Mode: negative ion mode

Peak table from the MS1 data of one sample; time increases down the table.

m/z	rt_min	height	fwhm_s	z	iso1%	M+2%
415.641	17.86	2.2e1	3	-	-	-
244.780	17.87	3.3e1	3	-	-	-
290.710	17.88	2.4e1	2	-	-	-
143.863	17.88	4.3e1	5	-	-	-
206.827	17.89	4.5e1	5	-	-	-
298.730	17.89	3.2e1	4	-	-	-
279.768	17.90	5.4e1	5	-	-	-
516.618	17.90	2.0e1	3	-	-	-
179.842	17.91	4.1e1	4	-	-	-
130.875	17.91	1.9e1	4	-	-	-
205.835	17.91	1.7e1	4	-	-	-
275.763	17.91	1.6e1	4	-	-	-
137.009	17.92	3.7e1	7	-	-	-
129.871	17.93	3.6e1	4	-	-	-
888.438	17.93	1.7e1	5	-	-	-
326.765	17.93	4.9e1	4	-	-	-
252.826	17.93	3.8e1	6	-	-	-
170.876	17.93	3.3e1	4	-	-	-
209.826	17.93	2.9e1	3	-	-	-
558.667	17.93	2.5e1	3	-	-	-
743.506	17.93	2.3e1	5	-	-	-
207.833	17.94	5.6e1	10	-	-	-
287.800	17.94	5.5e1	4	-	-	-
138.870	17.94	5.1e1	6	-	-	-
170.869	17.94	4.2e1	4	-	-	-
140.867	17.94	1.9e1	5	-	-	-
253.835	17.95	5.6e1	8	-	-	-
180.853	17.95	3.9e1	8	-	-	-
515.670	17.95	3.0e1	4	-	-	-
129.876	17.95	2.7e1	4	-	-	-
459.729	17.95	2.2e1	3	-	-	-
346.777	17.95	1.6e1	4	-	-	-
104.911	17.95	1.4e1	5	-	-	-
681.609	17.96	2.3e1	6	-	-	-
332.798	17.96	2.2e1	6	-	-	-
585.618	17.96	1.6e1	3	-	-	-
322.759	17.96	1.6e1	5	-	-	-
469.779	17.97	3.9e1	4	-	-	-
650.623	17.97	1.6e1	3	-	-	-
145.931	17.98	4.3e1	10	-	-	-
654.636	17.98	3.2e1	5	-	-	-
138.906	17.98	2.3e1	8	-	-	-
713.564	17.98	1.4e1	3	-	-	-
833.556	17.98	1.2e1	4	-	-	-
101.941	17.99	1.7e1	4	-	-	-
290.789	17.99	1.5e1	3	-	-	-
274.855	17.99	1.4e1	4	-	-	-
297.820	17.99	5.4e1	5	-	-	-
174.874	17.99	5.1e1	12	-	-	-
182.894	17.99	3.3e1	6	-	-	-
379.780	17.99	3.2e1	6	-	-	-
679.611	17.99	2.0e1	7	-	-	-
618.655	17.99	1.6e1	4	-	-	-
261.869	17.99	1.5e1	5	-	-	-
665.600	17.99	1.5e1	4	-	-	-
615.694	18.00	3.7e1	6	-	-	-
568.694	18.00	2.9e1	4	-	-	-
759.559	18.00	2.7e1	4	-	-	-
336.795	18.00	2.7e1	3	-	-	-
287.804	18.00	2.6e1	4	-	-	-
609.662	18.00	2.6e1	4	-	-	-
626.635	18.00	1.8e1	9	-	-	-
539.700	18.00	1.8e1	5	-	-	-
335.787	18.00	1.7e1	5	-	-	-
465.776	18.00	1.4e1	4	-	-	-
445.740	18.00	1.3e1	4	-	-	-
907.451	18.00	1.2e1	3	-	-	-
364.796	18.01	3.5e1	7	-	-	-
424.772	18.01	3.2e1	5	-	-	-
342.812	18.01	1.8e1	6	-	-	-
493.727	18.01	1.5e1	5	-	-	-
171.873	18.01	1.3e1	6	-	-	-
336.850	18.02	3.2e1	4	-	-	-
398.764	18.02	2.0e1	4	-	-	-
129.878	18.02	2.0e1	4	-	-	-
792.545	18.02	1.9e1	4	-	-	-
146.891	18.02	1.9e1	4	-	-	-
704.580	18.02	1.1e1	3	-	-	-
469.770	18.03	4.1e1	10	-	-	-
134.869	18.03	3.3e1	4	-	-	-
103.917	18.03	2.5e1	12	-	-	-
671.623	18.03	2.2e1	8	-	-	-
761.601	18.03	1.6e1	4	-	-	-
537.710	18.04	2.6e1	4	-	-	-
163.841	18.04	1.8e1	5	-	-	-
183.011	18.04	1.5e1	6	-	-	-
800.564	18.04	1.0e1	4	-	-	-
497.701	18.05	1.7e1	6	-	-	-
808.532	18.05	1.4e1	5	-	-	-
101.942	18.05	1.3e1	4	-	-	-
379.775	18.06	3.7e1	3	-	-	-
443.754	18.06	1.7e1	3	-	-	-
556.690	18.06	1.6e1	5	-	-	-
186.878	18.06	1.6e1	4	-	-	-
138.902	18.06	1.5e1	4	-	-	-
425.798	18.06	9.1e0	2	-	-	-
334.792	18.07	4.0e1	8	-	-	-
261.865	18.07	1.6e1	5	-	-	-
535.714	18.07	1.6e1	4	-	-	-
504.703	18.07	1.1e1	4	-	-	-
207.935	18.07	8.1e0	2	-	-	-
453.781	18.08	4.1e1	4	-	-	-
363.777	18.08	8.3e0	5	-	-	-
195.822	18.08	7.1e0	4	-	-	-
290.798	18.09	1.8e1	6	-	-	-
703.634	18.09	1.7e1	3	-	-	-
299.825	18.09	1.7e1	3	-	-	-
451.700	18.09	1.4e1	3	-	-	-
380.788	18.09	1.3e1	5	-	-	-
303.848	18.09	1.1e1	4	-	-	-
331.787	18.09	8.1e0	4	-	-	-
364.791	18.10	3.7e1	7	-	-	-
716.631	18.10	2.4e1	5	-	-	-
755.566	18.10	1.4e1	5	-	-	-
570.707	18.10	5.5e1	4	-	-	-
335.789	18.10	1.4e1	4	-	-	-
218.868	18.11	3.7e1	5	-	-	-
515.693	18.11	1.3e1	5	-	-	-
326.757	18.11	6.4e0	5	-	-	-
136.868	18.12	1.6e1	4	-	-	-
377.776	18.12	1.5e1	3	-	-	-
136.910	18.13	2.6e1	4	-	-	-
183.015	18.13	1.9e1	6	-	-	-
330.786	18.13	1.1e1	4	-	-	-
145.930	18.14	3.6e1	5	-	-	-
492.713	18.14	1.5e1	7	-	-	-
554.699	18.14	1.1e1	5	-	-	-
103.954	18.14	5.1e0	4	-	-	-
756.563	18.14	5.1e0	6	-	-	-
250.842	18.15	1.1e1	6	-	-	-
117.933	18.15	1.1e1	7	-	-	-
656.714	18.15	8.1e0	5	-	-	-
341.777	18.15	6.1e0	2	-	-	-
152.896	18.16	3.4e1	10	-	-	-
352.846	18.16	3.1e1	7	-	-	-
378.774	18.16	1.1e1	6	-	-	-
515.680	18.16	7.1e0	7	-	-	-
450.728	18.16	4.1e0	5	-	-	-
537.705	18.17	1.5e1	3	-	-	-
508.719	18.17	1.2e1	4	-	-	-
525.694	18.18	2.9e1	7	-	-	-
571.720	18.18	8.1e0	4	-	-	-
274.859	18.18	7.5e0	4	-	-	-
253.836	18.19	1.3e1	4	-	-	-
771.551	18.20	9.1e0	5	-	-	-
347.791	18.21	1.1e1	5	-	-	-
129.878	18.21	1.3e1	6	-	-	-
132.867	18.21	1.0e1	12	-	-	-
564.697	18.21	9.1e0	5	-	-	-
103.921	18.22	2.2e1	7	-	-	-
130.890	18.22	1.4e1	4	-	-	-
219.871	18.22	8.1e0	4	-	-	-
186.877	18.22	7.1e0	5	-	-	-
188.873	18.22	6.1e0	5	-	-	-
100.952	18.22	6.1e0	3	-	-	-
157.929	18.22	5.1e0	5	-	-	-
378.782	18.23	1.1e1	5	-	-	-
613.640	18.23	8.1e0	3	-	-	-
606.650	18.23	5.1e0	4	-	-	-
600.698	18.24	3.0e0	5	-	-	-
263.866	18.26	4.2e1	15	-	-	-
262.855	18.26	3.3e1	4	-	-	-
180.893	18.26	1.3e1	4	-	-	-
134.985	18.28	8.5e0	4	-	-	-
333.784	18.28	5.1e0	6	-	-	-
393.802	18.28	5.1e0	5	-	-	-
533.716	18.29	7.7e0	3	-	-	-
138.908	18.29	5.1e0	3	-	-	-
308.857	18.30	7.1e0	3	-	-	-
217.862	18.31	3.6e1	6	-	-	-
650.636	18.31	5.1e0	4	-	-	-
453.778	18.32	1.4e1	4	-	-	-
512.752	18.32	6.1e0	7	-	-	-
615.665	18.32	8.9e0	3	-	-	-
496.729	18.33	1.3e1	4	-	-	-
435.702	18.33	8.0e0	5	-	-	-
465.800	18.33	6.5e0	5	-	-	-
683.650	18.34	4.3e0	5	-	-	-
206.916	18.35	6.1e0	3	-	-	-
508.729	18.35	4.1e0	4	-	-	-
178.980	18.36	8.1e0	4	-	-	-
270.867	18.36	5.2e0	5	-	-	-
152.896	18.37	2.0e1	6	-	-	-
134.982	18.37	6.3e0	6	-	-	-
174.958	18.37	4.1e0	9	-	-	-
218.863	18.37	2.4e1	4	-	-	-
261.867	18.37	8.1e0	4	-	-	-
100.956	18.37	4.1e0	5	-	-	-
352.847	18.38	1.8e1	4	-	-	-
129.879	18.39	1.2e1	5	-	-	-
162.977	18.39	1.1e1	7	-	-	-
158.885	18.39	7.1e0	2	-	-	-
319.790	18.40	7.1e0	3	-	-	-
147.947	18.41	3.0e0	4	-	-	-
150.916	18.42	7.4e0	4	-	-	-
138.888	18.42	5.1e0	3	-	-	-
341.794	18.42	4.1e0	4	-	-	-
147.887	18.42	3.0e0	4	-	-	-
136.904	18.43	1.2e1	3	-	-	-
142.941	18.43	4.1e0	4	-	-	-
215.870	18.44	5.1e0	5	-	-	-
190.927	18.45	4.2e1	15	-	-	-
101.944	18.45	9.1e0	8	-	-	-
182.899	18.45	3.0e0	3	-	-	-
219.856	18.45	3.0e0	4	-	-	-
424.769	18.46	7.1e0	5	-	-	-
178.977	18.46	6.1e0	6	-	-	-
100.952	18.46	6.1e0	5	-	-	-
146.885	18.46	5.8e0	3	-	-	-
175.872	18.46	4.1e0	4	-	-	-
658.641	18.46	4.1e0	5	-	-	-
173.867	18.47	3.9e1	9	-	-	-
116.928	18.47	1.5e1	10	-	-	-
290.793	18.47	1.0e1	2	-	-	-
229.010	18.47	7.1e0	6	-	-	-
532.676	18.47	4.1e0	4	-	-	-
152.896	18.48	1.6e1	3	-	-	-
296.839	18.48	6.1e0	5	-	-	-
105.934	18.48	6.1e0	3	-	-	-
100.932	18.48	6.1e0	3	-	-	-
206.925	18.48	3.0e0	4	-	-	-
554.711	18.48	5.1e0	7	-	-	-
178.865	18.48	3.0e0	4	-	-	-
115.919	18.49	6.6e0	7	-	-	-
144.955	18.49	5.1e0	5	-	-	-
307.857	18.50	2.9e1	7	-	-	-
114.946	18.50	4.1e0	5	-	-	-
182.895	18.50	4.1e0	6	-	-	-
134.981	18.51	9.1e0	6	-	-	-
409.801	18.51	3.0e0	3	-	-	-
217.860	18.52	2.8e1	7	-	-	-
352.852	18.53	1.3e1	3	-	-	-
118.990	18.53	8.1e0	6	-	-	-
263.867	18.54	2.6e1	3	-	-	-
469.769	18.54	1.3e1	3	-	-	-
146.936	18.54	3.2e1	10	-	-	-
376.805	18.54	3.0e0	3	-	-	-
145.931	18.55	1.7e1	5	-	-	-
570.706	18.55	1.0e1	7	-	-	-
117.927	18.55	6.1e0	5	-	-	-
175.846	18.55	4.1e0	6	-	-	-
174.879	18.56	1.8e1	10	-	-	-
422.790	18.57	4.1e0	4	-	-	-
540.750	18.57	3.0e0	3	-	-	-
161.887	18.58	8.6e0	7	-	-	-
136.867	18.59	4.1e0	4	-	-	-
162.936	18.59	5.1e0	4	-	-	-
176.849	18.59	3.0e0	7	-	-	-
152.898	18.60	1.7e1	8	-	-	-
262.861	18.61	1.7e1	3	-	-	-
180.897	18.61	7.9e0	10	-	-	-
206.969	18.62	1.3e1	3	-	-	-
519.681	18.62	3.0e0	3	-	-	-
687.693	18.62	3.0e0	4	-	-	-
165.895	18.62	3.0e0	3	-	-	-
103.917	18.63	1.3e1	9	-	-	-
162.978	18.64	1.1e1	8	-	-	-
611.138	18.64	5.1e0	4	-	-	-
145.897	18.64	4.1e0	5	-	-	-
128.923	18.64	3.0e0	5	-	-	-
183.012	18.65	2.2e1	15	-	-	-
494.718	18.65	5.1e0	5	-	-	-
119.002	18.65	5.1e0	4	-	-	-
365.776	18.65	3.0e0	4	-	-	-
103.921	18.65	1.5e1	3	-	-	-
136.868	18.65	4.1e0	4	-	-	-
338.850	18.65	3.0e0	4	-	-	-
173.871	18.66	2.7e1	8	-	-	-
146.938	18.66	2.6e1	10	-	-	-
229.023	18.68	7.1e0	4	-	-	-
134.864	18.69	5.1e0	5	-	-	-
206.922	18.69	4.1e0	3	-	-	-
134.990	18.70	1.0e1	6	-	-	-
541.679	18.70	3.0e0	5	-	-	-
334.781	18.71	1.1e1	4	-	-	-
164.889	18.71	5.1e0	7	-	-	-
210.949	18.71	4.6e0	3	-	-	-
190.925	18.74	2.6e1	16	-	-	-
307.848	18.74	1.6e1	4	-	-	-
180.895	18.74	7.1e0	4	-	-	-
100.930	18.75	7.1e0	6	-	-	-
554.713	18.75	3.0e0	4	-	-	-
150.909	18.76	9.1e0	7	-	-	-
117.934	18.76	4.1e0	2	-	-	-
208.839	18.76	4.1e0	6	-	-	-
145.929	18.76	1.2e1	3	-	-	-
148.907	18.76	6.1e0	4	-	-	-
100.951	18.76	4.3e0	4	-	-	-
105.939	18.76	3.1e0	5	-	-	-
217.859	18.77	1.7e1	7	-	-	-
136.872	18.77	6.1e0	2	-	-	-
116.926	18.78	1.1e1	4	-	-	-
469.768	18.78	8.1e0	8	-	-	-
129.888	18.78	7.1e0	2	-	-	-
118.993	18.79	6.1e0	4	-	-	-
393.802	18.79	3.0e0	4	-	-	-
118.991	18.81	1.0e1	7	-	-	-
103.952	18.81	4.1e0	4	-	-	-
206.918	18.81	4.1e0	4	-	-	-
161.891	18.81	6.2e0	7	-	-	-
162.934	18.81	5.4e0	4	-	-	-
162.983	18.82	1.0e1	4	-	-	-
145.927	18.83	8.1e0	4	-	-	-
184.019	18.83	3.0e0	6	-	-	-
206.971	18.84	1.7e1	3	-	-	-
132.869	18.84	8.6e0	4	-	-	-
180.896	18.84	7.8e0	4	-	-	-
101.937	18.84	6.1e0	3	-	-	-
182.898	18.84	3.0e0	8	-	-	-
116.929	18.85	1.6e1	6	-	-	-
210.958	18.86	5.1e0	4	-	-	-
533.719	18.87	3.0e0	5	-	-	-
138.008	18.87	3.0e0	5	-	-	-
184.019	18.88	3.0e0	6	-	-	-
274.852	18.90	3.0e0	4	-	-	-
206.974	18.91	1.6e1	4	-	-	-
134.986	18.91	1.0e1	6	-	-	-
166.913	18.91	4.1e0	3	-	-	-
150.914	18.92	6.1e0	5	-	-	-
584.701	18.92	3.0e0	4	-	-	-
173.872	18.92	2.3e1	7	-	-	-
136.904	18.92	5.1e0	3	-	-	-
218.866	18.93	1.5e1	4	-	-	-
129.934	18.95	3.0e0	5	-	-	-
134.991	18.97	1.3e1	5	-	-	-
100.929	18.97	4.6e0	10	-	-	-
190.930	18.98	2.7e1	4	-	-	-
178.978	18.98	1.0e1	8	-	-	-
469.765	18.98	8.1e0	5	-	-	-
160.889	18.98	6.1e0	4	-	-	-
457.790	18.98	4.1e0	4	-	-	-
146.937	18.98	2.4e1	9	-	-	-
101.941	18.98	7.0e0	7	-	-	-
574.673	18.98	3.0e0	4	-	-	-
191.927	18.98	3.0e0	4	-	-	-
117.932	19.00	5.1e0	5	-	-	-
132.868	19.01	8.6e0	4	-	-	-
156.899	19.01	6.1e0	3	-	-	-
105.935	19.01	4.1e0	3	-	-	-
352.850	19.02	1.3e1	6	-	-	-
118.984	19.02	5.1e0	5	-	-	-
112.985	19.02	4.1e0	5	-	-	-
102.949	19.03	3.7e1	21	-	-	-
174.882	19.03	1.1e1	6	-	-	-
161.901	19.03	9.1e0	4	-	-	-
116.926	19.03	1.5e1	10	-	-	-
115.917	19.03	3.0e0	3	-	-	-
290.803	19.04	3.0e0	5	-	-	-
164.893	19.05	8.1e0	7	-	-	-
346.853	19.05	3.0e0	5	-	-	-
163.926	19.05	3.0e0	4	-	-	-
148.896	19.05	3.0e0	3	-	-	-
190.926	19.06	2.6e1	8	-	-	-
183.012	19.06	2.0e1	13	-	-	-
262.853	19.06	1.3e1	4	-	-	-
162.983	19.10	1.1e1	4	-	-	-
103.916	19.10	1.1e1	6	-	-	-
159.894	19.12	7.1e0	5	-	-	-
148.892	19.14	3.0e0	4	-	-	-
173.870	19.14	2.1e1	9	-	-	-
183.017	19.14	2.0e1	4	-	-	-
103.921	19.14	1.5e1	6	-	-	-
116.921	19.14	1.2e1	4	-	-	-
145.927	19.15	1.1e1	8	-	-	-
134.864	19.15	8.1e0	9	-	-	-
170.866	19.15	4.5e0	3	-	-	-
233.907	19.15	4.1e0	3	-	-	-
134.986	19.16	1.3e1	10	-	-	-
100.937	19.16	5.1e0	4	-	-	-
132.867	19.16	5.1e0	6	-	-	-
114.957	19.16	3.0e0	5	-	-	-
115.917	19.17	5.8e0	4	-	-	-
223.928	19.17	4.1e0	4	-	-	-
198.918	19.17	3.0e0	3	-	-	-
146.940	19.18	1.8e1	8	-	-	-
132.917	19.18	3.0e0	3	-	-	-
183.009	19.19	1.4e1	4	-	-	-
164.889	19.20	6.1e0	6	-	-	-
146.891	19.20	5.1e0	5	-	-	-
137.008	19.21	5.3e1	25	-	-	-
173.867	19.21	1.6e1	3	-	-	-
218.864	19.21	1.1e1	3	-	-	-
174.875	19.23	1.1e1	4	-	-	-
129.885	19.25	6.1e0	5	-	-	-
129.939	19.25	4.4e0	3	-	-	-
160.890	19.25	1.1e1	3	-	-	-
158.891	19.25	6.1e0	4	-	-	-
180.907	19.25	5.1e0	7	-	-	-
116.927	19.27	1.3e1	8	-	-	-
554.682	19.27	3.0e0	2	-	-	-
173.866	19.28	1.5e1	3	-	-	-
270.853	19.28	6.1e0	2	-	-	-
146.936	19.29	1.6e1	7	-	-	-
188.890	19.29	5.1e0	4	-	-	-
103.921	19.30	9.8e0	5	-	-	-
132.868	19.30	5.1e0	4	-	-	-
164.894	19.30	6.9e0	7	-	-	-
112.982	19.30	3.0e0	3	-	-	-
217.860	19.32	1.2e1	3	-	-	-
162.973	19.32	9.1e0	4	-	-	-
183.016	19.33	2.6e1	8	-	-	-
156.887	19.33	1.0e1	8	-	-	-
116.931	19.34	1.1e1	3	-	-	-
173.873	19.35	1.7e1	4	-	-	-
162.984	19.37	1.3e1	14	-	-	-
380.805	19.37	3.0e0	3	-	-	-
150.915	19.38	5.1e0	5	-	-	-
190.870	19.38	4.1e0	6	-	-	-
132.864	19.39	8.1e0	5	-	-	-
173.869	19.41	1.9e1	5	-	-	-
178.982	19.42	8.4e0	8	-	-	-
190.933	19.43	1.6e1	3	-	-	-
146.940	19.43	1.6e1	8	-	-	-
101.940	19.44	7.1e0	4	-	-	-
